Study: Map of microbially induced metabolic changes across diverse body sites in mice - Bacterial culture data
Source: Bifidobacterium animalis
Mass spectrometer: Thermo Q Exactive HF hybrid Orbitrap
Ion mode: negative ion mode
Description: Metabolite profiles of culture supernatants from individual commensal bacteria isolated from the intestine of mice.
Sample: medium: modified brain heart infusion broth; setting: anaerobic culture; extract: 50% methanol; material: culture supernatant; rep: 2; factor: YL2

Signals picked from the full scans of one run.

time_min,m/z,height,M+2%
0.99,237.816,1.2e4,-
1.02,253.049,4.0e4,-
1.03,100.914,2.4e4,-
1.04,61.988,3.9e4,-
1.04,59.013,2.4e4,-
1.05,188.985,6.8e4,5
1.05,157.011,5.8e4,-
1.05,118.004,4.7e4,-
1.05,155.873,4.3e4,-
1.05,203.001,4.1e4,-
1.05,171.831,2.3e4,-
1.05,143.951,1.8e4,-
1.05,93.009,1.5e4,-
1.05,189.949,1.5e4,-
1.05,247.808,1.3e4,-
1.07,132.867,9.7e4,-
1.07,134.865,4.2e4,-
1.07,157.871,2.0e4,-
1.07,172.946,1.8e4,-
1.07,111.041,1.4e4,-
1.07,226.801,1.3e4,-
1.08,134.864,5.7e4,-
1.08,115.040,2.5e4,-
1.08,157.871,1.3e4,-
1.09,359.032,1.6e4,-
1.09,215.972,1.4e4,-
1.09,259.107,1.2e4,-
1.10,179.055,9.9e4,-
1.10,73.029,2.4e4,-
1.10,133.050,1.8e4,-
1.10,290.175,1.6e4,-
1.12,94.004,6.2e4,-
1.12,142.087,4.5e4,-
1.12,115.040,2.9e4,-
1.12,428.184,2.6e4,-
1.12,112.017,2.1e4,-
1.12,97.029,1.4e4,-
1.13,83.025,2.1e4,-
1.13,110.998,1.5e4,-
1.14,90.009,5.4e4,-
1.14,186.113,3.0e4,-
1.15,100.914,2.5e4,-
1.15,115.944,2.2e4,-
1.15,115.897,2.2e4,-
1.15,100.926,1.9e4,-
1.15,95.025,1.7e4,-
1.15,257.113,1.1e4,-
1.17,151.947,1.7e4,-
1.18,102.985,4.2e4,-
1.18,100.926,2.3e4,-
1.18,440.968,1.6e4,-
1.19,84.009,2.7e4,-
1.19,146.927,2.1e4,-
1.21,95.025,1.9e4,-
1.21,276.123,1.3e4,-
1.22,131.034,6.5e4,-
1.22,143.034,2.2e4,-
1.23,269.044,2.4e4,-
1.24,83.025,4.7e4,-
1.27,100.926,2.0e4,-
1.28,262.143,3.1e4,-
1.28,297.732,1.4e4,-
1.29,144.996,1.3e4,-
1.31,84.009,3.0e4,-
1.31,111.008,1.9e4,-
1.31,212.038,1.5e4,-
1.31,244.920,1.2e4,-
1.32,146.927,1.8e4,-
1.32,111.045,1.2e4,-
1.33,100.914,2.1e4,-
1.34,186.022,8.4e4,6
1.34,142.032,8.0e4,5
1.34,328.808,5.3e4,10
1.34,142.087,5.0e4,-
1.34,313.835,4.6e4,-
1.34,310.840,2.2e4,-
1.34,108.045,2.0e4,-
1.34,241.107,1.8e4,-
1.34,202.907,1.6e4,-
1.34,212.936,1.6e4,-
1.34,314.833,1.1e4,-
1.36,84.009,3.1e4,-
1.38,148.069,1.5e4,-
1.41,129.055,1.2e4,-
1.42,125.060,1.3e4,-
1.42,215.053,1.1e4,-
1.43,344.123,2.8e4,-
1.43,241.082,2.7e4,-
1.43,95.025,2.1e4,-
1.43,295.734,1.2e4,-
1.45,172.061,2.2e4,-
1.45,141.019,2.2e4,-
1.45,218.084,1.9e4,-
1.45,100.926,1.9e4,-
1.46,287.087,6.6e4,-
1.46,305.113,1.1e4,-
1.47,114.055,7.1e4,-
1.50,84.009,5.4e4,-
1.50,234.112,3.8e4,-
1.50,259.107,3.3e4,-
1.50,281.123,2.8e4,-
1.51,218.048,4.2e4,5
1.51,154.050,3.5e4,-
1.52,130.050,1.3e4,-
1.53,238.107,2.3e4,-
1.55,297.133,9.7e4,-
1.55,333.109,3.2e4,-
1.55,253.049,2.1e4,-
1.55,221.044,1.3e4,-
1.55,244.849,1.1e4,-
1.56,146.927,2.4e4,-
1.57,75.008,1.5e4,-
1.58,83.025,5.3e4,-
1.58,382.149,2.9e4,-
1.58,204.040,2.3e4,-
1.58,382.196,1.9e4,-
1.58,246.846,1.1e4,-
1.60,84.009,1.0e5,-
1.60,306.093,3.4e4,-
1.60,234.076,3.4e4,-
1.60,100.926,1.8e4,-
1.60,257.113,1.3e4,-
1.62,173.962,1.7e4,-
1.62,100.926,1.6e4,-
1.64,93.009,2.5e4,-
1.65,131.034,8.0e4,-
1.65,273.071,6.7e4,-
1.65,237.978,3.8e4,-
1.65,468.131,2.1e4,-
1.65,269.916,1.8e4,-
1.65,312.082,1.1e4,-
1.66,184.097,7.5e4,-
1.66,130.087,1.4e4,-
1.67,257.149,1.2e4,-
1.69,227.066,4.3e4,-
1.70,184.061,4.3e4,-
1.70,100.952,3.0e4,-
1.70,101.006,2.7e4,-
1.70,470.147,1.8e4,-
1.71,271.931,3.5e4,-
1.71,93.009,3.2e4,-
1.71,100.914,2.8e4,-
1.71,202.107,2.7e4,-
1.71,116.994,1.4e4,-
1.71,334.844,1.1e4,-
1.72,135.894,4.3e4,-
1.72,268.025,1.6e4,-
1.73,241.118,8.9e4,-
1.73,116.995,4.1e4,-
1.73,117.042,2.8e4,-
1.73,115.897,2.4e4,-
1.75,100.914,2.8e4,-
1.75,98.024,2.2e4,-
1.75,144.890,1.3e4,-
1.75,100.926,1.2e4,-
1.75,117.028,1.1e4,-
1.76,105.989,9.7e4,-
1.76,117.042,4.8e4,-
1.77,83.025,4.1e4,-
1.77,117.010,1.1e4,-
1.79,84.009,7.3e4,-
1.79,117.042,6.8e4,-
1.79,100.952,2.8e4,-
1.79,115.944,1.7e4,-
1.79,117.029,1.3e4,-
1.79,144.955,1.1e4,-
1.81,169.833,8.1e4,-
1.81,273.000,4.3e4,10
1.81,171.831,3.0e4,-
1.81,227.012,2.9e4,-
1.81,215.037,2.3e4,-
1.81,257.946,1.3e4,-
1.81,263.043,1.3e4,-
1.82,199.941,6.1e4,-
1.82,277.859,5.4e4,-
1.82,279.856,5.4e4,29
1.82,297.133,4.4e4,-
1.82,284.930,3.8e4,-
1.82,214.949,2.8e4,-
1.82,115.897,1.8e4,-
1.82,345.092,1.6e4,-
1.83,167.836,8.6e4,-
1.83,217.944,6.6e4,-
1.83,185.006,4.7e4,-
1.83,169.834,3.4e4,-
1.83,100.914,2.7e4,-
1.83,288.964,1.3e4,-
1.83,96.960,1.1e4,-
1.84,115.897,1.5e4,-
1.84,100.926,1.3e4,-
1.85,171.830,2.3e4,-
1.86,116.995,7.7e4,-
1.86,235.917,7.0e4,31
1.86,136.862,2.4e4,-
1.86,100.952,1.9e4,-
1.86,296.966,1.6e4,-
1.88,117.042,6.5e4,-
1.88,117.008,1.4e4,-
1.88,117.027,1.3e4,-
1.89,100.914,2.5e4,-
1.89,317.967,1.4e4,-
1.90,117.042,6.8e4,-
1.90,226.071,6.4e4,-
1.90,144.029,4.0e4,-
1.90,100.040,1.9e4,-
1.90,174.977,1.6e4,-
1.90,117.010,1.3e4,-
1.91,153.868,5.8e4,-
1.92,116.995,4.6e4,-
1.92,155.865,3.9e4,-
1.92,178.940,1.1e4,-
1.92,117.029,1.1e4,-
1.94,139.001,5.3e4,-
1.94,100.914,2.0e4,-
1.95,83.025,4.5e4,-
1.95,100.952,1.9e4,-
1.96,224.016,1.6e4,-
1.96,85.999,1.3e4,-
1.97,527.248,3.3e4,-
1.97,133.050,2.6e4,-
1.99,84.009,1.0e5,-
1.99,117.042,1.4e4,-
2.00,75.008,3.1e4,-
2.00,146.927,1.9e4,-
2.01,144.066,7.6e4,-
2.02,177.040,1.3e4,-
2.04,313.835,2.4e4,-
2.05,253.793,1.5e4,-
2.09,83.025,5.6e4,-
2.09,202.907,1.8e4,-
2.09,310.840,1.2e4,-
2.10,173.925,2.8e4,-
2.10,212.055,2.5e4,-
2.10,187.071,1.2e4,-
2.11,230.102,2.7e4,-
2.11,195.050,2.6e4,-
2.11,209.066,1.7e4,-
2.11,100.926,1.5e4,-
2.12,226.119,8.5e4,-
2.12,227.103,4.1e4,-
2.12,118.004,1.9e4,-
2.12,149.045,1.4e4,-
2.14,211.071,1.4e4,-
2.14,212.936,1.1e4,-
2.15,212.055,4.7e4,-
2.15,309.105,1.7e4,-
2.19,192.066,4.0e4,-
2.20,357.165,1.3e4,-
2.21,146.927,1.7e4,-
2.23,190.050,2.6e4,-
2.25,105.960,9.0e4,-
2.25,100.926,1.9e4,-
2.25,119.010,1.4e4,-
2.25,119.058,1.4e4,-
2.26,59.013,1.0e5,-
2.28,171.040,1.5e4,-
2.29,101.024,3.5e4,-
2.30,261.058,2.4e4,-
2.30,452.213,1.4e4,-
2.31,361.160,3.0e4,-
2.31,239.076,2.3e4,-
2.31,186.933,1.1e4,-
2.33,169.834,2.2e4,-
2.34,218.959,1.1e5,-
2.34,169.833,4.7e4,-
2.34,345.129,4.0e4,-
2.34,483.244,1.9e4,-
2.34,489.194,1.5e4,-
2.35,451.181,7.8e4,-
2.35,467.212,6.9e4,-
2.35,187.021,6.2e4,-
2.35,293.074,3.9e4,-
2.35,367.110,2.3e4,-
2.35,141.019,2.2e4,-
2.35,473.163,1.7e4,-
2.35,226.084,1.6e4,-
2.35,332.085,1.5e4,-
2.35,181.097,1.4e4,-
2.35,275.102,1.2e4,-
2.35,219.959,1.1e4,-
2.36,325.012,3.1e4,-
2.36,201.956,2.7e4,-
2.36,259.074,2.4e4,-
2.36,326.134,2.0e4,-
2.36,115.943,1.8e4,-
2.36,119.059,1.4e4,-
2.36,341.043,1.1e4,-
2.38,204.050,1.7e4,-
2.38,310.103,1.6e4,-
2.38,119.010,1.4e4,-
2.39,146.927,1.7e4,-
2.47,83.025,5.8e4,-
2.48,117.055,2.9e4,-
2.50,184.934,2.4e4,-
2.52,343.149,6.3e4,-
2.55,206.081,8.0e4,-
2.57,146.927,1.3e4,-
2.57,127.039,1.1e4,-
2.58,117.055,4.3e4,-
2.59,202.107,8.3e4,-
2.59,191.057,1.8e4,-
2.60,83.025,5.9e4,-
2.60,146.927,1.4e4,-
2.63,131.054,1.6e4,-
2.66,88.040,7.2e4,-
2.69,192.066,9.8e4,-
2.69,146.927,1.5e4,-
2.71,295.090,1.1e4,-
2.76,117.919,6.3e4,-
2.76,229.118,1.4e4,-
2.77,190.017,1.1e5,5
2.77,100.914,1.7e4,-
2.77,260.103,1.7e4,-
2.79,112.040,2.9e4,-
2.81,100.926,1.5e4,-
2.83,146.927,1.4e4,-
2.84,83.025,5.9e4,-
2.84,202.907,2.3e4,-
2.84,100.915,1.4e4,-
2.86,198.022,2.3e4,-
2.86,221.949,2.2e4,-
2.87,161.045,2.9e4,-
2.87,216.087,2.6e4,-
2.91,197.056,1.0e5,-
2.91,155.873,2.7e4,-
2.91,100.914,1.5e4,-
2.91,184.043,1.5e4,-
2.91,190.011,1.2e4,-
2.92,313.048,1.9e4,-
2.92,244.027,1.8e4,-
2.92,253.793,1.2e4,-
2.95,83.025,5.7e4,-
2.95,116.035,4.0e4,-
2.95,153.868,3.4e4,-
2.95,157.871,1.2e4,-
2.96,260.078,1.6e4,-
2.97,155.865,2.3e4,-
2.97,100.926,1.4e4,-
2.97,247.808,1.2e4,-
2.98,166.053,3.1e4,-
2.98,84.990,1.9e4,-
3.01,188.055,5.4e4,-
3.03,157.872,1.1e4,-
3.06,240.134,1.2e4,-
3.07,146.927,1.3e4,-
3.07,213.993,1.2e4,-
3.09,244.075,4.8e4,-
3.11,182.045,1.4e4,-
3.12,83.025,6.3e4,-
3.12,251.947,1.9e4,-
3.14,57.975,1.6e4,-
3.15,105.989,8.0e4,-
3.15,212.936,1.4e4,-
3.15,85.999,1.3e4,-
3.16,84.990,2.1e4,-
3.19,106.041,1.3e4,-
3.19,183.113,1.2e4,-
3.20,295.090,3.4e4,-
3.20,138.019,3.1e4,-
3.21,312.119,4.9e4,-
3.21,334.100,3.2e4,-
3.21,160.061,2.0e4,-
3.21,290.070,1.3e4,-
3.21,249.084,1.1e4,-
3.21,147.029,1.1e4,-
3.22,184.933,7.1e4,-
3.22,100.926,3.9e4,-
3.22,188.092,3.3e4,-
3.22,146.923,2.0e4,-
3.24,328.077,9.2e4,-
3.24,84.990,9.1e4,-
3.24,124.001,7.5e4,-
3.24,135.894,6.0e4,-
3.24,169.025,3.7e4,-
3.24,181.939,2.9e4,-
3.24,286.014,2.9e4,-
3.24,191.006,2.5e4,-
3.24,97.931,2.2e4,-
3.24,138.019,2.2e4,-
3.24,199.058,2.0e4,-
3.24,137.891,1.8e4,-
3.24,192.928,1.7e4,-
3.24,147.044,1.6e4,-
3.24,233.042,1.4e4,-
3.24,74.962,1.4e4,-
3.24,230.995,1.4e4,-
3.24,151.996,1.3e4,-
3.24,125.024,1.2e4,-
3.24,323.967,1.2e4,-
3.24,271.998,1.1e4,-
3.25,103.040,9.7e4,-
3.25,111.019,5.7e4,-
3.25,132.900,2.7e4,-
3.25,100.914,2.0e4,-
3.25,136.051,1.6e4,-
3.25,133.014,1.4e4,-
3.25,191.019,1.1e4,-
3.26,110.035,4.2e4,-
3.26,279.037,3.1e4,-
3.27,312.835,1.1e5,-
